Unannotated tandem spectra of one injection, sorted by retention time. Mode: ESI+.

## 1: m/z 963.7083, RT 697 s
963.710 100
307.263 23
309.280 22
906.754 18
905.751 16
310.282 13
308.264 10
960.752 7
903.742 6
362.157 4
904.734 4
849.669 4
311.283 3
961.710 3
960.674 3
172.985 3
293.173 3
588.335 3

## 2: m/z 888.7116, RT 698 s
283.264 100
307.262 80
885.656 64
886.653 32
284.272 29
308.267 18
828.698 11
362.147 10
454.282 10
885.753 9
281.247 9
593.269 8
843.995 8
774.548 8
269.188 7
829.150 7
587.423 7
309.283 7

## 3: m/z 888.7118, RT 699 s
307.262 100
283.263 66
885.658 65
886.649 47
284.266 23
308.270 13
886.732 10
309.274 10
827.704 9
351.290 9
396.100 9
819.588 8
362.161 8
808.639 8
733.531 7
873.051 7
705.496 7
727.477 7

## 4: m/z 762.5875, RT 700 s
762.588 100
650.465 27
705.507 22
606.472 19
706.502 11
651.459 10
579.359 10
605.453 9
604.458 8
494.352 7
492.329 7
607.472 6
409.204 6
760.595 5
181.122 4
426.225 4
448.336 4
453.207 4

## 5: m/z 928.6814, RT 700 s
928.684 100
926.661 25
362.168 11
809.465 10
373.093 10
844.609 9
229.080 8
824.976 8
925.880 8
235.203 8
227.153 8
816.559 7
295.123 7
307.260 7
794.539 7
926.786 7
308.260 6
923.740 6

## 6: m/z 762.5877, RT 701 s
762.586 100
650.461 32
606.468 17
705.497 17
651.462 15
494.358 7
604.455 7
538.339 7
631.618 5
464.273 5
580.358 5
453.218 5
446.248 5
492.326 5
420.276 4
234.146 4
182.126 4
202.043 4

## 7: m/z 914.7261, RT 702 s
309.280 100
307.262 77
310.282 16
308.263 13
914.721 7
293.175 6
335.295 6
353.297 6
311.116 5

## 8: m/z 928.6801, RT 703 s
928.686 100
926.659 19
323.112 7
335.200 6
809.477 6
925.692 6
481.352 6
289.197 5
816.563 5
289.132 5
816.741 5
260.181 5
380.165 5
576.425 5
299.051 4
356.072 4
474.981 4
760.481 4

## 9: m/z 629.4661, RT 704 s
629.459 100
489.310 69
357.066 25
433.239 16
373.083 15
300.059 13
626.640 13
429.077 13
332.992 13
215.050 12
505.292 12
493.013 11
359.028 11
558.358 11
490.319 10
572.539 10
355.093 10
463.244 9

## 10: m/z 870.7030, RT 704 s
307.262 100
309.276 70
809.469 19
308.262 18
810.463 16
310.285 14
811.462 11
867.633 9
311.290 8
742.512 8
238.066 7
271.160 7
644.411 7
184.071 7
351.280 6
749.354 6
305.135 6
338.115 6

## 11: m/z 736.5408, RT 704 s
719.509 100
720.514 64
275.243 23
579.374 21
593.375 19
621.434 19
554.009 18
467.229 17
677.462 16
253.071 15
733.611 15
734.444 15
577.500 15
510.072 14
681.432 14
328.072 14
734.013 13
283.162 13

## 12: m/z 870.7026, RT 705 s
309.278 100
307.263 76
308.262 17
310.282 13
810.464 8
809.470 8
353.296 4

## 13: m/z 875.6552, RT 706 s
875.657 100
309.276 9
308.272 6
310.280 5
307.258 4
311.289 3
873.632 2
873.058 2
312.299 2
216.924 1
447.301 1
844.116 1
659.068 1
254.176 1
334.280 1
575.426 1
467.048 1
321.205 1

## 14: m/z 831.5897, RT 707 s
239.101 100
285.098 100
705.495 86
683.419 71
771.584 68
828.484 66
356.067 57
721.469 57
648.363 55
579.399 54
309.096 50
830.006 50
772.599 49
828.658 49
267.095 48
299.064 46
190.120 45
719.522 41

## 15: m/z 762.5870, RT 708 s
762.586 100
650.468 22
651.467 8
362.198 4
538.329 4
520.331 4
605.455 3
288.121 3
428.221 3
604.453 3
633.456 2
632.459 2
260.129 2
464.268 2
492.338 2
306.131 2
494.356 2
418.263 2

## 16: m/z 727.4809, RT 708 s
727.477 100
536.262 9
191.105 7
705.471 6
301.222 5
519.275 4
588.515 4
725.585 4
268.208 4
627.521 4
265.186 3
725.546 3
708.401 3
685.423 3
724.703 3
683.444 3
712.455 3
361.020 3

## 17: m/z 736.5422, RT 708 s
719.510 100
720.517 39
593.375 29
453.213 19
733.524 12
474.247 11
670.466 10
341.249 10
579.348 9
734.581 9
734.522 9
468.244 8
191.177 8
391.292 8
619.502 7
717.488 7
734.434 7
672.355 7

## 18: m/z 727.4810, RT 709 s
727.481 100
323.230 6
698.437 6
225.048 5
423.372 5
530.493 5
687.443 5
655.446 5
547.027 5
325.207 5
619.419 5
286.176 4
380.305 4
725.682 4
674.357 4
686.449 4
558.043 3
724.770 3

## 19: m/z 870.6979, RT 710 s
309.279 100
307.263 44
809.457 31
810.470 29
308.264 24
310.282 20
311.286 8
867.619 8
209.146 5
788.488 5
447.286 5
811.460 4
867.562 4

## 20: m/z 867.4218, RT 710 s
809.464 100
309.276 80
307.262 50
810.465 24
810.504 16
811.473 15
308.262 7
453.335 7
802.722 7
742.502 6
629.503 6
320.976 6
727.502 6
223.166 5
405.185 5
814.005 5
645.443 5
864.612 5

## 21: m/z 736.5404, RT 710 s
719.512 100
720.517 51
593.378 50
579.357 35
721.513 15
477.205 12
400.260 10
568.357 10
453.221 9
576.546 9
734.007 9
611.982 9
261.192 8
329.076 8
377.189 8
580.359 8
307.270 7
467.227 7

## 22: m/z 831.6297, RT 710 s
831.628 100
267.085 13
285.096 12
308.265 6
310.282 6
268.089 5
773.589 5
221.087 4
239.090 3
286.097 3
683.421 3
719.469 2
774.581 2
309.265 2
299.065 2
205.094 2
223.094 2
554.371 2

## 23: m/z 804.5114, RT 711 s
683.423 100
787.486 44
684.431 37
788.481 32
709.445 21
710.448 20
583.287 12
311.288 12
557.287 10
662.353 9
685.422 8
283.269 7
558.272 6
801.599 6
587.567 6
683.550 6
771.512 6
664.357 5

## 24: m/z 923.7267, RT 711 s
922.010 100
362.159 26
380.167 18
920.662 9
381.171 7
919.680 5
355.067 4

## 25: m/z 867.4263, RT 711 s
809.471 100
309.281 94
307.262 46
810.477 46
811.464 26
308.270 24
864.608 17
429.275 14
310.288 13
865.625 13
305.249 12
802.531 11
720.521 11
479.950 10
863.681 9
578.362 9
331.122 9
345.227 9

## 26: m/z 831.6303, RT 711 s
831.629 100
267.083 10
285.100 7
773.591 5
310.279 5
309.283 4
829.638 4
268.097 4
828.637 3
829.600 3
355.070 3
773.541 2
328.139 2
307.264 2
265.069 2
683.425 2
722.494 2
367.191 2

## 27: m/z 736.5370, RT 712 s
719.519 100
720.518 52
593.373 41
594.379 10
579.360 9
327.082 7
733.569 6
329.249 5
467.230 5
177.092 5
453.241 5
441.024 5
208.095 5
362.350 5
721.513 4
271.107 4
721.577 4
454.240 4

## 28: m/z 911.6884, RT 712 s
853.727 100
854.744 43
909.573 26
307.263 23
295.083 19
908.670 19
629.515 18
355.063 18
907.664 18
348.265 17
423.248 16
908.731 16
359.011 15
788.499 15
741.386 14
245.218 14
518.278 14
783.875 14

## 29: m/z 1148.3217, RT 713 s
355.070 100
371.102 67
429.086 67
223.062 34
359.033 30
357.067 29
372.112 26
299.057 23
356.077 23
445.116 22
297.079 21
448.093 19
373.098 17
430.107 17
416.023 16
989.191 14
281.053 14
999.587 14

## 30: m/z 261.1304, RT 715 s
261.129 100
205.132 19
218.134 18
219.180 14
187.079 11

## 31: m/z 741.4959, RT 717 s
741.496 100
259.239 4
721.517 3
209.084 3
720.533 3
353.204 3
273.222 2
206.105 2
177.163 2
739.832 2
225.078 2
685.442 2
329.093 2
739.455 2
738.571 2
429.271 2
581.363 2
684.690 2

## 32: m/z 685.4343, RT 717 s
685.436 100
355.066 21
429.092 18
360.029 16
225.035 16
358.058 14
683.691 13
476.996 12
167.994 12
305.056 12
625.306 12
249.148 11
570.989 11
190.042 11
400.987 11
326.978 10
277.141 10
269.157 10

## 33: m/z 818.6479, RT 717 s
818.646 100
706.529 17
707.528 9
594.403 6
418.246 5
801.493 5
531.382 3
436.275 3
352.135 3
374.262 3
464.268 3
815.034 3
548.401 2
504.403 2
662.531 2
465.253 2
260.132 2
697.439 2

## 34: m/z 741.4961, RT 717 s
741.498 100
594.395 3
737.631 3
720.537 3
193.082 3
698.480 3
739.035 2
197.196 2
390.437 2
596.406 2
223.033 2
505.348 2
305.171 2
676.359 2
723.518 2
376.174 2
581.375 2
721.504 2

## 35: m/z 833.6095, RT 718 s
833.611 100
831.625 39
267.086 12
285.095 8
334.123 7
249.073 7
244.118 6
311.298 6
830.603 5
309.277 5
404.181 5
719.482 4
286.096 4
594.918 4
719.525 4
430.088 4
251.048 4
369.721 4

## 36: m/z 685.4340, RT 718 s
685.439 100
359.022 30
355.067 18
429.096 17
683.419 12
313.204 10
513.292 10
505.346 9
432.279 8
667.795 8
318.292 8
629.393 8
341.017 7
553.322 7
603.413 7
448.199 7
241.088 6
323.142 6

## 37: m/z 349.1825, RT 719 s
349.180 100
347.161 10

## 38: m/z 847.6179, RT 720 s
845.608 100
844.657 54
847.608 47
808.011 44
843.650 34
351.216 28
706.517 27
831.637 26
479.201 16
585.030 15
708.489 15
786.771 15
845.706 15
771.232 14
826.449 14
832.636 14
819.109 13
323.220 13

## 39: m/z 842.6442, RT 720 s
842.650 100
840.637 24
728.490 9
369.237 7
205.083 6
336.157 6
351.213 6
345.760 6
269.097 5
363.182 5
784.495 5
555.293 4
693.675 4
243.071 4
367.210 4
264.154 4
724.660 4
839.786 4

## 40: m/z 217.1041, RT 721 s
217.102 100
201.074 10
177.098 9
175.110 8

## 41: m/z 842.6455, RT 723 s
842.649 100
840.638 13
730.525 4
323.294 3
291.139 3
279.089 3
336.149 2
781.498 2
731.526 2
298.110 2
579.346 2
348.243 2
298.128 2
177.116 2
267.153 2
306.193 2
246.132 2
369.218 2

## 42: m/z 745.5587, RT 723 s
745.557 100
743.576 26
742.497 21
633.435 14
741.487 11
743.506 7
634.433 6
241.068 5
521.315 4
635.463 3
195.001 2
522.309 2
239.057 2
176.991 2
743.207 2
433.220 2
636.444 2
742.765 1

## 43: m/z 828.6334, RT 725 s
828.633 100
391.279 50
480.331 22
481.322 14
392.298 14
825.769 13
825.592 13
214.017 11
767.484 11
705.517 11
826.010 11
354.887 10
591.540 10
454.798 10
267.084 9
198.976 9
323.206 9
717.476 9

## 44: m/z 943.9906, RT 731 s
944.002 100
600.259 21
254.829 17
875.440 15
308.292 15
562.835 14
424.802 14
840.967 14
447.156 13
370.695 13
941.676 13
882.714 13
447.331 12
288.925 12
331.905 12
372.777 12
304.016 11
631.015 11

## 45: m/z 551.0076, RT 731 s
441.469 100
536.991 86
453.951 63
431.526 61
509.976 54
376.456 54
386.456 54
431.491 48
422.455 45
441.983 43
506.284 42
342.938 41
471.984 41
545.963 41
348.815 40
486.140 40
170.949 40
528.984 39

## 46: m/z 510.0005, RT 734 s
386.474 100
395.485 95
451.499 71
377.968 53
418.054 53
374.232 44
340.956 43
442.491 42
424.972 41
426.720 39
356.953 39
434.741 39
226.260 37
358.975 37
399.153 37
329.817 37
368.971 35
424.475 34

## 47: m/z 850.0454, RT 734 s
808.001 100
809.000 22
299.258 10
629.744 7
783.040 6
290.935 6
700.616 6
773.223 6
232.926 6
845.591 5
632.624 5
733.790 5
214.925 5
603.539 4
260.786 4
515.267 4
753.533 4

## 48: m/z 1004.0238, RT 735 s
943.992 100
945.000 28
399.088 23
735.889 22
890.443 21
476.710 20
598.642 19
750.139 19
268.951 19
754.788 17
921.994 17
544.301 17
547.432 15
975.321 15
375.991 15
552.801 14
821.616 14
450.790 14

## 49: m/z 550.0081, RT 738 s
442.483 100
381.108 86
407.271 78
250.933 76
384.448 74
448.720 73
394.468 70
440.755 69
358.801 67
521.889 67
497.479 67
454.933 65
464.725 63
272.906 62
386.989 62
376.453 59
443.239 59
490.776 56

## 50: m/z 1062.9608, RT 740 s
1039.938 100
1021.933 71
995.961 41
1040.947 39
1022.927 34
977.944 26
1013.502 24
915.949 20
937.133 20
1005.971 20
230.895 20
208.985 17
812.079 16
718.025 16
275.906 15
1037.966 15
374.832 15
846.248 14

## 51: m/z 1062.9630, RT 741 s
1039.944 100
1021.931 50
1005.960 30
995.938 27
977.949 22
278.799 20
467.379 19
1015.404 18
922.021 18
1040.949 18
932.328 17
897.977 16
978.963 16
274.890 15
910.771 14
1022.970 14
1013.954 13
202.901 13

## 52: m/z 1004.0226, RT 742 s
943.997 100
836.582 10
251.910 8
902.375 7
950.783 7
360.845 7
790.522 7
290.911 7
836.502 6
907.616 6
921.996 6
752.349 6
838.755 6
469.206 6
853.747 6
202.978 6
282.178 5
741.006 5

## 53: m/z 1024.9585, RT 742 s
1001.937 100
983.926 40
1003.944 31
1002.936 22
985.925 18
1005.950 14
1011.934 14
1013.918 13
285.033 10
993.475 10
918.122 9
892.917 9
470.216 9
846.493 9
1012.928 9
1002.214 9
889.557 8
508.185 8

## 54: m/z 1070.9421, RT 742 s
1011.905 100
1029.928 58
1047.938 57
1049.931 38
922.024 29
1030.196 24
923.014 24
1012.886 23
600.672 18
1013.910 18
788.078 16
1015.928 16
1009.898 16
196.031 14
1068.975 14
441.772 14
968.348 13
995.384 13

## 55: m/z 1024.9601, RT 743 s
1001.944 100
983.926 49
922.003 35
1003.934 33
1002.946 20
282.904 13
1006.928 13
1012.961 12
239.884 12
540.989 12
1007.978 12
828.163 11
689.183 11
743.671 10
943.982 10
502.838 10
866.409 10
1002.889 10

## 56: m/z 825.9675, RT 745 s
825.960 100
610.014 22
248.905 18
603.273 18
766.504 16
303.078 13
695.084 13
815.599 12
581.879 11
764.033 11
593.909 11
553.142 10
611.794 10
598.799 10
520.729 9
715.631 9
547.089 9
653.622 9

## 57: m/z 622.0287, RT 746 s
622.028 100
226.824 15
478.009 15
302.941 14
413.988 14
213.938 13
537.133 13
250.944 12
298.872 12
540.009 12
551.132 12
354.952 11
596.657 11
580.597 11
238.952 10
284.859 10
398.228 9
436.762 9

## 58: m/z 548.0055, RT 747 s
440.687 100
375.458 87
419.471 83
524.344 77
411.348 75
439.458 74
394.451 73
528.003 71
525.499 66
319.926 61
424.490 61
345.810 59
467.896 59
420.962 59
405.015 57
365.283 56
508.741 55
228.904 53

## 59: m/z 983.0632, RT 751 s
922.013 100
922.999 23
381.859 22
943.992 21
453.784 16
403.845 15
981.047 14
431.796 13
944.991 11
614.894 11
787.695 10
780.891 10
944.213 10
239.093 10
240.092 9
723.272 9
264.883 9
746.591 8

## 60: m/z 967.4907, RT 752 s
921.996 100
923.012 37
835.507 16
796.048 16
946.867 13
914.635 13
806.560 12
519.499 12
765.034 12
763.691 11
850.898 11
867.191 10
950.458 10
476.342 9
846.665 9
802.562 9
783.969 8
644.647 8

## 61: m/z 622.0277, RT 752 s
622.030 100
540.007 17
329.895 13
478.005 10
267.039 9
502.726 8
476.014 8
514.812 8
412.916 8
337.826 7
396.957 7
394.411 7
379.447 7
454.300 7
290.924 6
519.816 6
583.386 5
492.710 5

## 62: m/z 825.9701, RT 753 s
825.970 100
634.275 18
822.011 17
742.539 15
822.983 13
669.590 12
431.748 11
600.770 11
530.145 10
579.130 10
500.745 10
465.705 10
702.990 10
238.988 9
524.700 9
520.104 9
546.023 9
611.047 8

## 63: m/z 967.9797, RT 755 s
922.011 100
923.028 19
478.917 14
366.944 13
949.470 13
519.487 11
755.504 11
922.980 11
685.929 10
663.066 10
678.007 10
610.828 9
667.939 9
757.617 9
466.951 9
442.477 9
644.522 9
662.077 9

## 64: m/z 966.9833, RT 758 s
922.011 100
923.010 24
810.691 17
948.981 16
922.194 15
949.444 15
924.064 15
855.027 14
787.646 13
719.162 12
471.506 12
896.531 12
725.768 11
807.793 10
780.852 10
890.637 10
787.083 9
478.857 8

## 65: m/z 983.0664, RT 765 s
922.006 100
923.022 25
475.962 19
464.477 15
642.746 13
647.609 12
921.884 11
767.903 11
794.691 11
713.559 10
889.695 9
945.998 9
596.907 9
923.268 8
884.874 8
734.750 8
750.592 7
591.872 7

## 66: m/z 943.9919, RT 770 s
943.990 100
507.505 8
540.740 7
901.984 6
433.483 5
405.324 5
781.828 4
762.976 4
302.023 4
673.967 4
550.693 4
716.737 4
736.810 4
570.849 4
361.430 3
620.673 3
794.498 3
478.846 2

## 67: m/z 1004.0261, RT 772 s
943.995 100
945.000 15
629.387 11
497.851 8
617.695 7
921.983 6
664.399 6
681.763 5
852.819 5
839.587 5
870.716 5
959.998 5
798.639 4

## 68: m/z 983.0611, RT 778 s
922.006 100
923.019 40
943.995 34
924.006 23
458.860 17
301.089 13
945.019 12
927.502 11
725.955 11
724.175 10
770.685 10
927.156 9
677.594 8
923.953 8
859.721 8
868.749 7
843.481 7
848.815 7

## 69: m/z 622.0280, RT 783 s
477.989 100
311.058 85
310.996 73
420.878 70
429.036 69
519.790 69
483.179 67
345.892 62
473.740 59
477.940 54
405.013 53
481.822 53
471.841 52
318.986 50
411.892 47
432.836 43
297.037 42
353.961 41

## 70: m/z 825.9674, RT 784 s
825.967 100
822.024 9
747.010 8
689.904 7
512.896 7
333.373 7
747.181 6
542.712 6
708.901 5
690.014 5
784.005 5
265.005 5
693.998 4
693.935 4
646.619 4
672.700 4
585.035 3

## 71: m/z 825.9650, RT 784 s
825.976 100
822.019 21
360.208 13
469.750 12
540.871 11
575.888 10
823.018 10
396.859 10
525.196 10
234.910 10
599.156 10
540.936 10
748.050 9
788.032 9
338.204 9
786.013 9
474.999 9
478.921 8

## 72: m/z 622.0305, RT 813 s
622.033 100
540.001 14
248.913 11
372.860 11
423.889 10
540.720 8
520.147 8
391.869 7
496.000 7
478.000 7
484.890 7
333.971 7
386.759 7
530.622 7
376.818 6
533.252 6
541.917 6
585.971 6

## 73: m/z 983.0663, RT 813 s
922.016 100
923.017 25
508.843 24
359.028 17
766.924 17
400.485 17
533.093 15
327.111 14
355.071 13
708.915 13
351.933 13
354.118 12
745.001 12
944.001 12
683.771 11
677.963 11
299.069 11
801.061 9

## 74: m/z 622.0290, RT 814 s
622.030 100
540.018 22
353.036 16
550.749 16
274.933 15
458.867 15
475.774 14
403.807 13
388.939 11
503.949 10
540.974 9
470.790 9
507.255 8
289.945 7
371.062 7
542.012 7
415.038 6
477.989 6

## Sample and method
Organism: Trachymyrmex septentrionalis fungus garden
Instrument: maXis
Extract: dichloromethane/methanol
Material: fungus garden
Method: C18 reversed phase, ESI, maXis Q-TOF
Title: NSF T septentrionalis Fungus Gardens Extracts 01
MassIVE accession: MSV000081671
